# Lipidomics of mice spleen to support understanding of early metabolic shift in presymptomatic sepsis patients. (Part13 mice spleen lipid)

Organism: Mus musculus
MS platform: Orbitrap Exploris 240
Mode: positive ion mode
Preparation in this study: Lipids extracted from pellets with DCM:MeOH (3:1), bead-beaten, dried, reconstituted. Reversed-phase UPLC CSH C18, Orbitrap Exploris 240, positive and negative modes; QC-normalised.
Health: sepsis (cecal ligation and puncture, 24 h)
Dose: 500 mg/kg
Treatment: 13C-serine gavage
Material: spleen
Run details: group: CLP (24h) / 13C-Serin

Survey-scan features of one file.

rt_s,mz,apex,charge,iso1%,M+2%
33,243.183,2.1e7,2,26,-
33,485.358,1.2e7,1,29,-
34,384.772,1.1e7,2,44,-
34,608.385,2.2e6,1,31,-
34,202.180,3.1e7,1,12,-
34,388.254,1.9e7,1,16,-
34,432.280,1.2e7,1,19,-
34,476.306,7.1e6,1,22,-
34,409.183,4.6e6,-,-,-
34,520.332,4.1e6,1,37,-
34,371.227,4.1e6,-,-,-
34,564.359,3.1e6,1,28,-
34,453.209,2.5e6,-,-,-
35,316.212,5.5e7,1,16,2
35,283.175,3.0e7,1,14,-
35,344.228,2.3e7,1,15,6
35,327.201,1.6e7,1,15,-
35,300.201,1.2e7,2,28,-
35,239.149,1.1e7,-,-,-
35,321.131,8.0e6,1,18,-
35,365.157,7.8e6,-,-,-
35,300.217,5.4e6,-,-,-
35,305.157,4.1e6,-,-,-
35,277.105,4.1e6,-,-,-
35,230.175,3.5e6,-,-,-
35,272.186,2.7e6,-,-,-
35,261.131,2.4e6,-,-,-
35,599.390,1.7e7,1,36,-
35,526.361,3.0e6,2,56,-
35,358.243,2.1e6,-,-,-
36,221.111,1.1e8,1,13,4
36,348.210,3.2e6,-,-,-
36,513.353,2.8e6,1,32,-
37,238.099,5.4e8,1,14,32
37,207.057,2.7e7,1,13,31
37,220.089,1.6e7,-,-,-
37,441.788,7.0e6,2,58,-
37,222.086,4.9e6,1,12,-
37,882.569,2.5e6,-,-,-
37,202.078,7.0e6,-,-,-
38,430.243,1.7e7,1,25,-
38,583.377,3.3e6,2,75,-
39,219.174,3.4e6,1,12,-
39,292.263,2.7e6,1,22,-
39,367.269,2.3e6,-,-,-
40,713.422,4.3e6,1,43,13
41,344.207,2.3e6,1,20,-
43,205.079,7.8e7,1,12,4
43,471.073,9.8e6,1,27,51
43,267.001,5.5e6,-,-,-
43,268.999,2.4e6,-,-,-
43,393.286,1.0e7,1,27,-
43,376.259,8.0e6,1,22,-
44,449.349,2.2e7,1,28,6
44,453.167,1.5e7,1,29,11
44,437.193,6.7e6,1,24,-
44,652.303,3.6e6,1,42,35
45,415.211,5.1e8,1,26,5
45,488.300,2.7e8,1,32,6
45,432.238,1.5e8,1,26,5
45,460.269,1.1e8,1,29,5
45,474.285,3.7e7,1,31,6
45,846.442,1.7e7,1,60,16
45,202.078,1.5e7,1,12,-
45,281.138,1.3e7,1,21,-
45,458.254,1.1e7,1,31,-
45,295.118,7.4e6,1,14,-
45,397.201,6.7e6,1,23,-
45,299.121,6.1e6,1,17,-
45,516.332,2.5e6,1,33,-
45,203.086,2.4e6,-,-,-
45,446.253,2.1e6,1,44,-
45,219.095,2.0e6,-,-,-
45,502.316,4.7e6,1,36,-
45,736.354,4.5e6,1,50,24
45,325.027,2.2e6,-,-,-
46,250.119,1.4e7,1,14,-
46,223.064,3.5e6,-,-,-
49,390.219,1.3e7,1,23,3
51,288.253,2.8e6,1,19,-
52,245.111,6.2e6,1,16,4
52,288.290,2.7e6,1,17,-
52,470.290,2.3e6,1,32,-
53,223.064,3.7e6,-,-,-
53,506.267,2.5e6,1,33,31
54,266.150,2.3e6,1,14,-
56,288.253,4.5e6,1,18,2
58,302.305,2.2e6,1,19,-
60,568.340,1.4e7,1,35,7
61,494.324,2.8e6,1,27,6
61,790.552,2.3e6,1,46,13
62,526.293,5.1e6,1,32,7
62,746.526,3.6e6,1,46,11
62,355.203,2.2e6,1,25,-
63,544.340,5.8e7,1,32,6
63,702.500,5.9e6,1,34,8
64,520.340,4.1e7,1,30,6
64,297.082,3.0e7,-,-,-
64,223.064,2.2e7,-,-,-
64,389.112,1.5e7,1,32,18
64,299.062,1.4e7,-,-,-
64,371.101,8.9e6,1,30,19
64,658.474,6.7e6,1,36,10
64,298.082,6.2e6,-,-,-
64,411.094,5.4e6,1,31,18
64,434.170,5.2e6,1,34,18
64,427.068,4.3e6,1,29,29
64,299.078,3.7e6,1,14,-
64,281.051,3.6e6,-,-,-
64,225.043,3.4e6,-,-,-
64,224.062,2.8e6,1,8,6
64,300.061,2.7e6,-,-,-
64,225.061,2.2e6,-,-,-
64,355.070,2.1e6,1,32,19
65,614.448,7.6e6,1,36,8
65,570.356,4.1e6,1,30,7
65,202.078,2.4e6,-,-,-
65,502.293,6.4e6,1,31,7
65,448.342,3.9e6,1,32,6
66,570.421,6.9e6,1,30,7
67,526.395,5.1e6,1,31,5
67,424.342,3.5e6,1,26,5
68,530.288,3.5e6,1,29,5
69,482.369,2.6e6,1,28,-
71,546.356,3.1e6,1,34,7
78,330.337,1.9e7,1,23,3
78,572.371,4.4e6,1,33,6
79,400.342,1.6e7,1,24,3
80,522.355,1.5e7,1,29,6
81,496.340,4.8e7,1,28,5
84,426.358,7.8e6,1,30,4
84,512.415,2.7e6,1,28,-
85,529.399,1.8e7,1,30,5
85,454.293,2.0e6,1,25,-
85,463.130,1.2e8,1,42,26
85,371.101,6.3e7,1,29,16
85,297.082,5.2e7,-,-,-
85,445.120,4.5e7,1,38,24
85,223.064,4.2e7,-,-,-
85,508.188,3.3e7,1,45,26
85,480.157,2.4e7,1,40,24
85,299.062,2.1e7,1,20,13
85,298.082,1.1e7,-,-,-
85,501.086,1.1e7,1,40,33
85,355.070,7.9e6,1,29,21
85,299.078,7.1e6,1,16,5
85,281.051,6.0e6,-,-,-
85,224.063,5.9e6,1,10,6
85,225.043,5.7e6,-,-,-
85,522.204,5.2e6,1,47,25
85,225.060,4.4e6,-,-,-
85,467.125,3.6e6,1,23,-
85,429.089,2.6e6,1,34,26
86,485.112,1.2e7,1,42,26
86,604.363,9.3e6,1,36,11
86,202.078,4.9e6,1,13,-
86,468.389,3.0e6,1,28,-
86,548.301,2.2e6,1,40,-
87,531.274,4.3e6,1,38,9
87,256.300,2.2e6,1,24,-
88,424.363,2.5e6,1,25,-
109,382.368,2.8e6,1,27,4
110,358.368,3.1e7,1,24,3
112,428.373,6.1e6,1,27,5
115,524.371,2.3e7,1,29,6
117,314.342,2.3e6,1,22,-
120,575.105,1.1e7,1,51,37
120,559.131,9.2e6,1,46,30
120,298.347,4.9e6,1,22,-
120,554.176,3.3e8,1,49,33
120,371.101,2.8e8,1,31,18
120,537.149,8.3e7,1,47,32
120,519.139,2.8e7,1,49,30
120,355.070,2.2e7,1,31,20
120,202.078,9.9e6,1,13,-
120,445.120,4.4e6,1,40,26
120,375.095,3.9e6,1,19,-
120,299.062,3.7e6,1,16,24
120,315.093,3.2e6,1,20,13
120,568.192,2.6e6,1,51,38
121,582.207,5.8e7,1,48,33
121,223.064,1.2e7,-,-,-
121,596.223,9.5e6,1,52,38
121,482.324,4.1e6,1,20,-
121,297.082,3.9e6,1,25,20
121,225.043,3.8e6,-,-,-
123,284.331,8.2e6,1,21,3
128,714.605,2.3e6,1,45,-
130,686.574,1.4e7,1,41,10
130,353.266,1.2e7,1,21,3
130,745.514,9.5e6,1,43,10
130,515.396,5.4e6,2,66,-
130,415.237,5.3e6,1,21,3
130,713.511,2.9e6,1,41,10
130,313.274,2.3e6,1,22,-
131,685.578,3.3e6,-,-,-
132,691.530,1.2e7,1,40,9
132,707.503,3.0e6,1,44,15
132,690.533,2.7e6,-,-,-
134,371.101,1.7e7,1,32,18
134,355.070,2.7e6,1,29,17
135,440.410,7.8e7,1,31,5
175,371.101,6.9e7,1,31,19
175,611.168,3.7e7,1,56,40
175,445.120,2.1e7,1,40,29
175,202.078,1.9e7,1,11,-
175,633.150,6.0e6,1,61,45
175,224.063,5.1e6,1,17,-
175,203.086,4.1e6,-,-,-
176,628.195,7.3e8,1,59,42
176,656.226,5.4e7,1,62,42
176,223.064,4.7e7,-,-,-
176,593.158,2.1e7,1,54,36
176,684.257,3.3e6,1,54,-
176,241.074,2.8e6,-,-,-
176,642.210,2.7e6,1,46,37
176,649.124,1.1e7,1,61,51
176,355.070,1.1e7,1,26,17
176,670.242,8.7e6,1,59,41
176,225.061,4.9e6,-,-,-
176,389.112,4.8e6,1,36,19
176,225.043,2.9e6,-,-,-
176,299.062,2.0e6,-,-,-
181,747.592,3.0e6,1,48,12
189,381.298,2.9e7,1,24,3
189,747.592,1.1e7,1,44,12
189,801.576,8.6e6,1,50,16
189,557.443,6.7e6,2,75,-
189,739.606,5.0e6,1,48,-
189,763.566,3.0e6,1,41,16
189,359.316,2.9e6,1,26,-
189,736.598,2.5e6,2,131,-
189,746.595,2.4e6,-,-,-
189,791.548,2.2e6,1,42,34
190,742.637,1.5e7,1,45,12
190,443.268,3.9e6,1,23,4
190,741.640,3.3e6,-,-,-
190,769.574,2.5e6,1,42,12
190,341.305,2.2e6,1,29,-
192,614.143,3.6e6,1,55,41
193,550.235,2.1e6,1,44,30
194,445.120,3.1e7,1,42,26
194,522.204,2.6e7,1,47,28
196,554.176,6.1e6,1,48,31
196,519.139,3.9e6,1,47,27
197,468.441,4.4e7,1,32,5
199,371.316,2.0e7,1,25,3
199,393.298,7.5e6,1,26,4
199,444.405,4.0e6,1,29,5
199,259.190,3.2e6,1,15,-
199,409.272,2.0e6,1,26,6
200,416.373,5.3e6,1,26,5
206,371.101,8.1e6,1,30,19
206,478.178,7.0e6,1,41,25
207,723.588,5.2e6,1,48,12
207,362.298,4.6e6,2,47,-
207,630.172,4.9e6,1,56,41
207,658.204,2.5e6,1,62,42
207,538.145,2.1e6,1,49,33
215,538.144,2.3e7,1,52,33
215,521.118,1.9e7,1,48,31
218,723.588,3.7e6,1,47,11
218,362.298,2.0e6,2,48,-
221,532.391,1.2e7,1,36,6
221,459.302,3.2e6,1,31,5
221,476.329,3.1e6,1,29,6
221,504.360,2.8e6,-,-,-
223,540.426,1.0e7,1,38,-
224,716.229,2.9e6,-,-,-
224,717.229,2.7e6,1,52,-
224,464.131,2.1e6,-,-,-
225,702.213,1.3e9,1,65,49
225,730.245,4.5e7,1,72,59
225,202.078,2.2e7,1,14,-
225,667.177,2.0e7,1,56,39
225,758.276,1.8e7,1,74,64
225,445.120,1.8e7,1,41,27
225,371.101,1.4e7,1,27,19
225,685.187,1.2e7,-,-,-
225,723.142,1.2e7,-,-,-
225,744.261,1.2e7,1,63,48
225,686.187,9.1e6,-,-,-
225,223.064,8.7e6,-,-,-
225,725.142,7.5e6,1,40,26
225,687.186,7.0e6,1,50,30
225,707.169,6.7e6,1,54,48
225,315.093,5.8e6,1,27,28
225,355.070,5.7e6,1,25,-
225,429.089,5.3e6,1,28,-
225,203.086,5.1e6,-,-,-
225,359.028,4.1e6,-,-,-
225,297.082,4.0e6,-,-,-
225,299.062,3.2e6,-,-,-
225,729.225,3.2e6,-,-,-
225,463.130,3.2e6,-,-,-
225,762.275,3.2e6,-,-,-
225,448.118,2.5e6,-,-,-
225,225.043,2.1e6,-,-,-
225,724.143,9.5e6,-,-,-
226,593.158,1.0e7,1,55,36
227,628.194,4.8e6,1,54,38
227,656.226,2.0e6,1,50,-
235,338.342,1.3e7,1,22,3
235,675.676,6.3e6,1,49,12
236,340.394,2.2e6,1,25,4
237,688.162,2.7e6,1,62,48
245,470.420,4.0e6,1,30,5
247,667.177,5.2e6,1,63,47
247,338.342,2.7e6,1,24,5
249,596.223,8.4e7,1,55,36
249,519.139,1.1e7,1,49,32
250,624.254,3.9e6,1,56,30
250,503.887,2.9e6,2,57,-
261,762.180,1.4e7,1,72,57
263,790.212,2.3e6,1,74,58
268,552.197,1.9e7,1,53,34
268,371.101,4.1e6,1,28,17
270,801.552,6.9e6,1,54,16
270,822.482,5.1e6,1,52,20
271,829.584,2.6e6,1,60,19
273,751.619,2.5e6,1,54,13
273,376.313,2.3e6,2,43,-
273,612.163,4.6e7,1,56,41
273,595.137,2.1e6,-,-,-
275,554.442,3.6e6,1,37,10
283,552.197,5.7e6,1,57,33
285,445.120,4.9e6,1,23,-
285,355.070,4.6e6,1,22,-
285,776.232,9.3e8,1,74,61
285,804.264,5.3e7,1,72,56
285,202.078,2.2e7,1,9,-
285,299.062,3.4e6,-,-,-
285,803.244,3.1e6,-,-,-
285,790.248,2.2e6,-,-,-
286,832.295,1.9e7,1,77,67
286,741.195,1.2e7,1,71,62
286,797.161,1.1e7,1,77,60
286,818.281,1.0e7,1,76,68
286,371.101,4.2e6,1,25,-
286,203.086,4.2e6,-,-,-
286,781.186,3.7e6,-,-,-
286,782.186,3.6e6,1,78,56
286,359.029,2.2e6,-,-,-
289,726.530,1.4e7,1,47,14
289,670.468,1.0e7,1,42,15
291,552.197,2.3e6,1,55,29
296,762.180,2.5e7,1,69,58
301,568.457,5.8e6,1,35,8
316,686.182,2.4e6,1,61,48
318,762.180,1.9e7,1,71,60
318,790.212,6.2e6,1,73,55
318,804.227,2.2e6,1,81,60
323,854.569,8.2e6,1,57,17
325,698.274,2.7e6,1,63,44
325,912.197,2.0e6,1,79,74
325,670.242,9.0e7,1,62,46
325,593.158,2.9e6,1,58,39
333,762.180,3.9e6,1,71,58
333,790.212,3.2e6,1,71,57
340,912.197,2.0e6,1,91,82
343,830.569,9.2e6,1,54,17
344,784.513,2.1e6,1,55,18
345,686.182,2.9e7,1,63,50
345,780.554,6.2e6,1,48,14
345,742.245,2.9e6,1,73,54
345,730.538,3.4e6,1,53,12
346,836.199,2.1e6,1,80,64
351,912.197,3.9e6,1,84,77
353,626.215,3.1e7,1,59,42
358,762.180,4.0e6,1,71,57
358,756.554,5.8e6,1,49,14
365,806.569,3.3e7,1,53,16
365,788.522,4.2e6,1,47,14
365,685.187,2.2e6,-,-,-
366,702.214,4.3e6,1,62,46
366,780.553,4.1e6,1,50,19
368,203.086,3.2e6,-,-,-
368,877.261,2.0e6,-,-,-
369,878.282,3.8e7,1,74,64
369,892.299,8.7e6,1,88,67
369,815.213,5.3e6,-,-,-
369,816.214,4.9e6,1,77,36
370,850.251,6.8e8,1,82,70
370,906.314,2.2e7,1,83,80
370,202.078,1.4e7,1,12,-
370,871.180,6.4e6,1,74,78
370,355.070,3.4e6,1,32,29
370,852.166,2.7e6,1,45,-
370,299.062,2.3e6,1,28,-
370,359.029,2.2e6,-,-,-
375,626.216,4.0e6,1,60,38
377,730.245,6.0e6,1,69,49
378,702.214,1.9e7,1,66,51
378,685.187,5.1e6,1,68,51
378,723.143,2.8e6,1,62,56
379,595.137,4.1e6,1,54,42
379,744.260,2.2e6,1,67,50
381,782.569,2.2e7,1,49,15
381,754.562,9.0e6,1,53,-
381,698.499,8.1e6,1,44,12
